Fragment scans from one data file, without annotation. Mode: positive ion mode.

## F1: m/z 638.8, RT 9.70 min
strong (>30%): 620.3 619.2 262.1 391.1 506.3 373.2 621.3
medium (5-30%): 522.1 628.5 594.3

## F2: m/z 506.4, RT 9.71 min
strong (>30%): 391.3 409.2 262.0 373.2
medium (5-30%): 488.3 489.4 374.1 246.1 377.4 459.5

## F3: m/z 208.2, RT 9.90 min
strong (>30%): 181.0 189.9 188.9 192.0 178.9
medium (5-30%): 124.9 165.9 162.0 137.0 83.8

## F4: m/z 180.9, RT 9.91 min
strong (>30%): 124.9 153.0
medium (5-30%): 162.1 164.0 162.9 137.0 136.0 70.0 112.0 154.0

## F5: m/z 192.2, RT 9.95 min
strong (>30%): 173.9 173.0 182.9 175.1 161.9
medium (5-30%): 146.0 147.0 145.0 73.9 122.9

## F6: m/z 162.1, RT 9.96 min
strong (>30%): 153.0 132.1
medium (5-30%): 116.9 132.9 146.1 138.5 134.9 145.2 105.0 66.9

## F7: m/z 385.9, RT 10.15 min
strong (>30%): 205.0 203.0 367.2 368.2 249.0 215.0
medium (5-30%): 268.0 203.9 187.1 286.0

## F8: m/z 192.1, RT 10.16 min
strong (>30%): 174.0 172.9 182.9
medium (5-30%): 175.0 183.5 73.9 164.0 146.9 149.0 162.0

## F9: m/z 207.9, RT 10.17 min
strong (>30%): 188.9 190.0
medium (5-30%): 179.1 161.9 197.8 137.0 164.0 165.0 191.1 160.9

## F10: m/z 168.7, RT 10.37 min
strong (>30%): 151.9 121.9 124.0 150.0 141.0 150.9 94.8 120.0
medium (5-30%): 113.0 140.0

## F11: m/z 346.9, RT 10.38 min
strong (>30%): 329.1 328.1
medium (5-30%): 284.2 337.2 200.0 229.1 203.0 214.0 311.3 336.7

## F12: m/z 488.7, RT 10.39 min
strong (>30%): 244.1
medium (5-30%): 245.0 341.1 470.2 342.1 471.2 227.0
weak (<5%): 217.1 147.1 374.1

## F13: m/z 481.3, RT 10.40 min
strong (>30%): 463.2 462.2 464.2 365.1 300.9
medium (5-30%): 352.1 366.1 465.3 437.2 334.1

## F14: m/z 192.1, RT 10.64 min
strong (>30%): 173.0 174.0 183.0
medium (5-30%): 164.0 162.0 175.0 73.9 147.0 149.0 144.9

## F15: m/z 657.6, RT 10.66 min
strong (>30%): 556.3 639.3 595.3 557.3
medium (5-30%): 640.3 613.3 596.3 336.1 614.3 449.3

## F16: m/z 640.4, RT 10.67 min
strong (>30%): 595.3 538.2
medium (5-30%): 596.3 621.3 510.3 539.4 556.3 622.2 431.3
weak (<5%): 318.2

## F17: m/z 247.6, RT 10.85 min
strong (>30%): 229.0 147.9 230.0
medium (5-30%): 117.9 219.0 202.0 128.9 116.0 201.0 231.0

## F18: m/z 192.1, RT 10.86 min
strong (>30%): 174.0 173.0 182.9
medium (5-30%): 73.9 123.0 138.0 145.0 163.9 162.1 175.1

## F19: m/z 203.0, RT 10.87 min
strong (>30%): 184.9 112.8 143.0 86.0
medium (5-30%): 131.9 157.0 69.9 185.9 175.0
weak (<5%): 160.2

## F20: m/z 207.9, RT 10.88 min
strong (>30%): 189.0 190.0 179.0
medium (5-30%): 161.1 162.0 137.1 180.0 166.1 163.1 191.9

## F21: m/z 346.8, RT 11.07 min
strong (>30%): 329.1 328.2 337.0
medium (5-30%): 213.9 284.3 256.4 203.0 129.0 337.7 311.2

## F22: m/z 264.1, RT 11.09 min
strong (>30%): 115.9
medium (5-30%): 245.0 246.0 119.8 184.9 165.9 149.9 247.0 116.9
weak (<5%): 217.0

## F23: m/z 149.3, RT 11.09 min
strong (>30%): 129.9 132.8 130.9
medium (5-30%): 103.9 101.9
weak (<5%): 132.0

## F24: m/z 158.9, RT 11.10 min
strong (>30%): 111.9
medium (5-30%): 114.9 69.8 140.9 113.0 115.9
weak (<5%): 113.9 129.9 96.9 109.9

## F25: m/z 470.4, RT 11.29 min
strong (>30%): 452.1 451.2 453.1 324.2 427.1
medium (5-30%): 357.1 244.1 260.1 460.8 356.1

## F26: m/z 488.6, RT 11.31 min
strong (>30%): 244.1 341.2
medium (5-30%): 245.1 470.2 342.2 471.2 227.0
weak (<5%): 217.1 469.2 147.0

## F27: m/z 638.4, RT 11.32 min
strong (>30%): 619.2 620.2 391.1 506.2 262.1 373.1 621.3
medium (5-30%): 507.3 593.3 522.3

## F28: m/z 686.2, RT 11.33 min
strong (>30%): 667.3 669.3 668.3 666.3 573.4 440.2
medium (5-30%): 455.1 641.4 570.3 230.1

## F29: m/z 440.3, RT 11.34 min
strong (>30%): 365.2 286.1
medium (5-30%): 366.2 337.2 413.2 252.3 338.2 343.0
weak (<5%): 292.0 407.2

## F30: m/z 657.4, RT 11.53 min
strong (>30%): 556.3 639.3 595.4
medium (5-30%): 557.3 613.3 640.3 596.3 336.2 449.3 538.2

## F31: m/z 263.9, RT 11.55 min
strong (>30%): 115.9
medium (5-30%): 245.0 119.9 246.0 184.9 217.1 166.0
weak (<5%): 150.0 247.1 219.0

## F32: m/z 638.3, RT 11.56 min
strong (>30%): 619.3 620.3 391.2 262.1 506.2 373.1 621.3
medium (5-30%): 522.2 593.2 594.3

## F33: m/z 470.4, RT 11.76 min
strong (>30%): 452.2 451.2 453.2 324.1
medium (5-30%): 460.6 427.2 357.1 425.2 356.1 426.1

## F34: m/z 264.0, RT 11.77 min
strong (>30%): 115.9
medium (5-30%): 245.0 119.9 246.0 184.9 149.9
weak (<5%): 165.9 217.0 247.1 203.0

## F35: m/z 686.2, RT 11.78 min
strong (>30%): 669.3 667.2 668.3 573.3
medium (5-30%): 670.3 642.1 441.3 571.2 456.1 625.2

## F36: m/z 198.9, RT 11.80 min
strong (>30%): 179.9 181.0
medium (5-30%): 152.0 162.9 170.0 153.0 138.0 154.0 154.9 171.1

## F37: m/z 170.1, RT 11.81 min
strong (>30%): 142.1 153.1
medium (5-30%): 141.0 125.1 123.9 152.1 151.1 69.9 83.8
weak (<5%): 71.9

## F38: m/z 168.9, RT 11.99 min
strong (>30%): 121.9 152.0 119.9 123.9 149.9 94.8 151.0 140.9
medium (5-30%): 120.9 69.9

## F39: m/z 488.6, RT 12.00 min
strong (>30%): 244.1
medium (5-30%): 341.2 245.1 470.2 342.1 471.2 227.1
weak (<5%): 217.1 147.0 374.1

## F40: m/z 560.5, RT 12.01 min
strong (>30%): 542.2 541.2 392.2
medium (5-30%): 430.2 543.2 245.0 431.3 470.2 461.3 342.2

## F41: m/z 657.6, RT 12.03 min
strong (>30%): 556.3 639.3 595.4 557.3
medium (5-30%): 640.3 613.2 596.3 614.2 538.2 449.3

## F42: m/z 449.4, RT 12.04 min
strong (>30%): 387.3 348.3 431.4
medium (5-30%): 405.4 388.3 330.2 336.2 432.3 239.0 337.1

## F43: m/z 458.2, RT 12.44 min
strong (>30%): 398.3
medium (5-30%): 399.3 380.3
weak (<5%): 381.3 158.0 439.3 440.2

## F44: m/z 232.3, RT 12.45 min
strong (>30%): 85.9
medium (5-30%): 213.1 214.0 185.0 71.8 214.9 86.9 205.0 131.9
weak (<5%): 118.0

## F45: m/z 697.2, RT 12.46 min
strong (>30%): 679.3 678.3 597.3
medium (5-30%): 680.3 652.2 568.3 651.2 598.3 653.3 677.4

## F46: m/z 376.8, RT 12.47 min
strong (>30%): 261.0 359.1
medium (5-30%): 262.0 358.0 360.3 249.1 231.0 333.1 368.6 367.7

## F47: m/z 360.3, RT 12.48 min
strong (>30%): 341.1 342.3 331.2
medium (5-30%): 282.1 332.0 313.1 285.6 217.1 237.0 175.2

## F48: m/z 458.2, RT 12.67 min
strong (>30%): 398.2
medium (5-30%): 399.3 380.3 381.3
weak (<5%): 439.3 440.3 157.9 441.2

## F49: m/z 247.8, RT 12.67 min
strong (>30%): 230.0 229.1 147.9 129.0
medium (5-30%): 230.9 219.0 201.0 202.1 115.9 117.9

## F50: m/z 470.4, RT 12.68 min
strong (>30%): 452.2 451.2 453.2 324.2 427.2 244.1 461.0
medium (5-30%): 357.1 260.2 355.1

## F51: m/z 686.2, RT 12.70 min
strong (>30%): 667.2 668.3 669.3 573.3
medium (5-30%): 570.2 641.3 642.2 572.3 440.3 571.3

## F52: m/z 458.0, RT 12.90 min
strong (>30%): 398.3
medium (5-30%): 399.3 380.3
weak (<5%): 381.3 440.2 158.0 439.2 441.3

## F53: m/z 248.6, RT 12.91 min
strong (>30%): 230.0 231.0
medium (5-30%): 221.1 202.0 129.0 220.1 204.1 239.0 188.8 219.1

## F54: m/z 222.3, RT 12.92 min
strong (>30%): 203.0 174.9 204.0 175.9
medium (5-30%): 193.0 178.1 177.0 194.1 205.1 150.0

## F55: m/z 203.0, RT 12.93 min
strong (>30%): 184.9 142.8 85.8 112.9
medium (5-30%): 131.9 175.0 156.9 158.0 69.9 186.1

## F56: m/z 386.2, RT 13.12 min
strong (>30%): 367.1 368.1 204.9 249.0 203.0 215.1 268.0 187.1 369.1
medium (5-30%): 204.0

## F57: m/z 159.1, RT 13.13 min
strong (>30%): 111.9
medium (5-30%): 114.9 69.9 140.9 112.9 115.9
weak (<5%): 113.8 96.9 129.9

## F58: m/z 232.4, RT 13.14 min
strong (>30%): 85.9 214.1 215.0
medium (5-30%): 213.0 71.8 185.0 86.8 205.0 132.0 185.9

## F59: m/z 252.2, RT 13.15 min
strong (>30%): 223.1 234.1 166.0 235.0 233.0
medium (5-30%): 137.9 154.0 109.9 135.9 205.1

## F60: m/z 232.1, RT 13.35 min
strong (>30%): 85.9
medium (5-30%): 213.0 214.0 185.1 71.9 215.0 86.9 131.9 205.0
weak (<5%): 117.9

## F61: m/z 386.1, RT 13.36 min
strong (>30%): 204.9 203.0 367.1 368.1 249.0 215.1 268.0 204.0
medium (5-30%): 187.0 286.1

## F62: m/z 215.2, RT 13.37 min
strong (>30%): 69.9
medium (5-30%): 169.0 197.0
weak (<5%): 67.9 196.0

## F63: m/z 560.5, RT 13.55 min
strong (>30%): 542.3 541.3 392.1 245.1 543.3
medium (5-30%): 217.1 470.2 430.2 551.0 550.0

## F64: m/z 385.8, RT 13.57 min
strong (>30%): 367.1 368.1 249.0 366.2 215.1
medium (5-30%): 286.1 268.0 375.5 203.1 205.0

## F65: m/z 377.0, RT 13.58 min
strong (>30%): 260.9 359.1
medium (5-30%): 358.1 262.0 360.1 231.0 249.0 245.1 230.0
weak (<5%): 333.2

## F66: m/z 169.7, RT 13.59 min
strong (>30%): 152.0
medium (5-30%): 151.0 141.0 69.8 112.9
weak (<5%): 139.0 124.0

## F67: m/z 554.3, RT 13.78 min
strong (>30%): 244.1 326.2 343.1 325.2 536.3
medium (5-30%): 440.2 535.2 327.2 245.1 537.3

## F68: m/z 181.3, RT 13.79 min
strong (>30%): 164.9
medium (5-30%): 136.0 163.0 161.9 164.0 153.0 125.0
weak (<5%): 137.0 171.8 152.0

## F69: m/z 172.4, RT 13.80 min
strong (>30%): 86.9 128.0 145.1 104.9 154.0 144.0 155.0 86.0
medium (5-30%): 156.0 129.9

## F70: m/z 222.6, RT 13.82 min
strong (>30%): 204.0 176.0 194.1 205.0 178.1
medium (5-30%): 192.2 177.0 195.1 167.0 179.1

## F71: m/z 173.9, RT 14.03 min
strong (>30%): 128.0 86.8 131.0 105.0 145.1 126.9 157.0 129.1 155.1 116.0

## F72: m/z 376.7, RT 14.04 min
strong (>30%): 261.0 359.2 358.1
medium (5-30%): 261.9 357.3 260.1 245.1 228.0 229.2 368.6

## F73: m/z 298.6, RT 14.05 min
strong (>30%): 135.9 281.1 280.1 271.0 211.0
medium (5-30%): 267.1 268.0 209.0 254.1 252.1

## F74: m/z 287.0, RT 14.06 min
strong (>30%): 269.0 268.0 115.9
medium (5-30%): 211.0 226.1 227.0 251.0 270.0 252.0 157.0

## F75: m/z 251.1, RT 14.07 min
strong (>30%): 206.1 224.0 209.1 234.0 208.2
medium (5-30%): 183.2 222.1 204.0 141.2 207.1

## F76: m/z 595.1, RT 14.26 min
strong (>30%): 577.2 576.2 578.3 523.4
medium (5-30%): 550.2 365.2 481.2 564.2 584.9 585.6

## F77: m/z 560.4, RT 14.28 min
strong (>30%): 542.2 541.2 392.3 543.2 245.1 430.2
medium (5-30%): 431.1 550.5 470.1 428.2

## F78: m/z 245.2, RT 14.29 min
strong (>30%): 227.1 148.1 217.0 226.1
medium (5-30%): 146.9
weak (<5%): 228.2 129.0

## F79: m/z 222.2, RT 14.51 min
strong (>30%): 203.0 204.0 175.0 175.9 205.0
medium (5-30%): 178.0 177.1 193.2 212.9 104.0

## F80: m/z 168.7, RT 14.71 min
strong (>30%): 151.9 123.9 141.0 151.0 121.9 120.0 149.9 95.0 112.8
medium (5-30%): 140.0

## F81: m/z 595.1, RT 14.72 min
strong (>30%): 576.2 577.2 578.3
medium (5-30%): 523.3 584.8 550.3 365.2 481.2 466.2 564.3

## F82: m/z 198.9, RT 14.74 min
strong (>30%): 179.9 181.0
medium (5-30%): 162.9 152.0 153.0 170.0 154.9 154.0
weak (<5%): 109.0 104.9

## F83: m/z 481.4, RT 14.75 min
strong (>30%): 463.1 462.1 365.1
medium (5-30%): 464.2 352.1 451.2 437.2 366.1 436.2 334.1

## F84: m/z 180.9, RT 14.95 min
strong (>30%): 152.9 124.9
medium (5-30%): 162.0 163.0 153.9 137.0 163.9 138.0 112.0 69.7

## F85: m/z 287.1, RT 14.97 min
strong (>30%): 115.9 269.1
medium (5-30%): 268.1 211.0 117.9 227.0 270.1 271.1 226.0
weak (<5%): 154.9

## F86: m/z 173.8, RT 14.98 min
strong (>30%): 86.8 128.0 105.0 155.0 128.9 131.0 145.0 146.0
medium (5-30%): 85.9 116.0

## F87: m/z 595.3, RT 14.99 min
strong (>30%): 576.2 577.2 523.2 578.2
medium (5-30%): 550.4 481.3 479.3 564.2 585.3 584.8

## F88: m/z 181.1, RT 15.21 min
strong (>30%): 164.9 161.9 135.9 162.9
medium (5-30%): 163.9 153.0 124.9 136.9 151.9 138.0

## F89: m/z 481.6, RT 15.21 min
strong (>30%): 463.2 464.2 462.2
medium (5-30%): 365.2 465.2 301.0 366.2 472.0 437.2 352.1

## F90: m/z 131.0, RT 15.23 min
strong (>30%): 83.8
medium (5-30%): 111.9 84.8 69.8
weak (<5%): 102.9

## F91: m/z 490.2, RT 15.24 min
strong (>30%): 245.1 244.1 471.2
medium (5-30%): 472.3 342.1 246.0 374.1 279.0 341.1 343.1

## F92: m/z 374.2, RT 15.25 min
strong (>30%): 136.0 211.0 346.2
medium (5-30%): 260.9 305.2 356.3 357.3 228.2 345.1 330.2

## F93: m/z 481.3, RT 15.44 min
strong (>30%): 463.2 462.2 365.2
medium (5-30%): 436.3 352.2 471.3 464.2 351.2 334.3 367.2

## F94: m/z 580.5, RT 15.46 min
strong (>30%): 301.1
medium (5-30%): 562.3 561.3 563.2 535.2 466.2 536.3 451.2
weak (<5%): 464.2 465.1

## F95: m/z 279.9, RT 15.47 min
strong (>30%): 204.8 262.0 115.9
medium (5-30%): 261.0 103.8 221.0 136.0 165.9 119.9 263.0

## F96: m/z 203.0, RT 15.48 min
strong (>30%): 184.9 142.9 112.8 85.8 131.9
medium (5-30%): 157.1 186.0 183.8 175.0
weak (<5%): 158.1

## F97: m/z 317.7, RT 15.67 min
strong (>30%): 256.2 300.1 299.1
medium (5-30%): 307.6 272.2 282.1 228.0 226.8 256.9 147.0

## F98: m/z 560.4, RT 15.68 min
strong (>30%): 541.2 542.2 392.1 430.1 543.2
medium (5-30%): 245.1 470.1 431.1 461.3 446.3

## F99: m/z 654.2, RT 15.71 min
strong (>30%): 635.3 440.1 636.3 589.3 244.0 564.2 441.2
medium (5-30%): 590.2 637.3 609.2

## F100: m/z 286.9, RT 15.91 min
strong (>30%): 269.1 268.1 115.9 211.0
medium (5-30%): 226.0 227.0 270.1 251.0 241.1 251.9

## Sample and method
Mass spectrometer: LTQ FT
Preparation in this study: nanoDESI-MS directly from colonies on agar; polar and non-polar extraction solvents; LTQ FT instrument.
This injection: method: nanoDESI-MS polar; run type: medium control; treatment: untreated control; material: agar medium
Project: Streptomyces coelicolor vs. bacterial signaling molecules
MassIVE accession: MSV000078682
